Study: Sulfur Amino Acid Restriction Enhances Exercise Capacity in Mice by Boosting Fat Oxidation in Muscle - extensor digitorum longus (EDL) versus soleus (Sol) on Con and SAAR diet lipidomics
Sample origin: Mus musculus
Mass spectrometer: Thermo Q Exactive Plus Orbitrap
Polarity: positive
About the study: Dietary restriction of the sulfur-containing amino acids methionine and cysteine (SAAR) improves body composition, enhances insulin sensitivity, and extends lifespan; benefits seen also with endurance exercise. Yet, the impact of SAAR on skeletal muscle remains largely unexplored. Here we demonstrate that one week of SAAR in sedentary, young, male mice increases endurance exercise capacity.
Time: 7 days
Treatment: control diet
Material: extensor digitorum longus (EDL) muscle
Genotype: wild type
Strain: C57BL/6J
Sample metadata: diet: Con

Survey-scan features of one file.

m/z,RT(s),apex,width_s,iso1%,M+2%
378.226,415,3.7e5,6,-,-
289.180,415,3.6e5,46,-,-
307.190,415,3.5e5,30,-,-
526.374,415,3.4e5,72,-,-
764.443,415,3.4e5,51,-,-
263.164,415,3.3e5,46,-,-
688.426,415,3.2e5,66,-,-
884.485,415,3.0e5,45,-,-
252.102,415,2.8e5,6,-,-
319.191,415,2.6e5,51,-,-
524.271,415,2.6e5,8,-,-
381.263,415,2.6e5,18,-,-
290.269,415,2.5e5,11,-,-
452.337,415,2.5e5,23,-,-
813.467,415,2.3e5,21,-,-
358.222,415,2.1e5,8,-,-
648.395,417,1.4e6,27,33,-
265.216,417,9.8e5,31,-,-
594.348,417,9.8e5,62,26,-
335.221,417,9.8e5,69,-,-
828.459,417,7.1e5,40,41,-
351.216,417,6.0e5,60,-,-
571.272,417,5.9e5,52,-,-
674.505,417,5.1e5,16,-,-
269.175,417,4.3e5,23,-,-
283.226,417,4.3e5,23,-,-
378.248,417,3.0e5,11,-,-
586.395,417,2.6e5,66,-,-
327.180,417,2.3e5,7,-,-
438.321,417,2.2e5,45,-,-
750.464,417,2.2e5,21,-,-
674.447,417,2.0e5,51,-,-
279.195,418,5.4e5,56,-,-
367.248,418,3.5e5,45,-,-
755.426,418,3.1e5,38,-,-
550.286,418,2.9e5,23,-,-
369.263,418,2.9e5,25,-,-
676.426,418,2.8e5,44,-,-
419.284,418,2.7e5,8,-,-
437.258,418,2.4e5,8,-,-
445.299,418,2.4e5,7,-,-
664.354,418,2.3e5,14,-,-
503.341,418,2.3e5,14,-,-
339.217,418,2.1e5,30,-,-
672.431,418,2.0e5,34,-,-
480.317,418,1.9e5,15,-,-
489.225,419,5.6e5,17,-,-
454.352,419,3.7e5,58,-,-
612.359,419,3.7e5,11,-,-
482.348,419,3.1e5,72,-,-
558.400,419,2.9e5,79,-,-
468.368,419,2.9e5,56,-,-
570.400,419,2.6e5,45,-,-
540.354,419,2.0e5,7,-,-
441.210,419,1.9e5,6,-,-
414.227,421,7.8e5,8,-,-
360.180,421,5.4e5,7,-,-
478.280,421,5.0e5,16,-,-
355.248,421,3.1e5,21,-,-
255.159,421,2.4e5,7,-,-
944.507,421,2.0e5,10,-,-
320.207,422,1.2e6,8,-,-
754.422,422,8.6e5,56,-,-
500.322,422,7.6e5,90,24,-
608.328,422,7.1e5,59,-,-
383.279,422,6.8e5,11,-,-
277.216,422,6.6e5,24,-,-
456.368,422,5.9e5,15,-,-
428.337,422,5.6e5,72,-,-
474.342,422,5.5e5,60,-,-
556.384,422,3.9e5,70,-,-
409.258,422,3.3e5,49,-,-
482.384,422,3.2e5,45,-,-
870.470,422,3.2e5,31,-,-
251.128,422,3.2e5,6,-,-
426.285,422,3.0e5,41,-,-
317.172,422,2.6e5,13,-,-
588.411,422,2.4e5,44,-,-
836.500,422,2.3e5,30,-,-
394.331,422,2.1e5,7,-,-
746.468,422,2.1e5,27,-,-
697.384,422,2.1e5,14,-,-
484.400,422,2.0e5,6,-,-
808.433,422,1.6e5,11,-,-
732.547,424,6.4e5,14,44,-
500.358,424,5.4e5,84,-,-
514.374,424,4.2e5,75,-,-
385.222,424,3.9e5,83,-,-
388.305,424,3.9e5,11,-,-
351.253,424,3.1e5,72,-,-
441.154,424,2.9e5,14,-,-
368.316,424,2.8e5,11,-,-
316.284,424,2.5e5,11,-,-
347.185,424,2.1e5,7,-,-
517.357,424,2.0e5,7,-,-
346.259,424,2.0e5,10,-,-
375.206,425,1.1e6,8,-,-
458.181,425,1.0e6,20,25,-
389.185,425,7.1e5,8,-,-
259.133,425,3.5e5,7,-,-
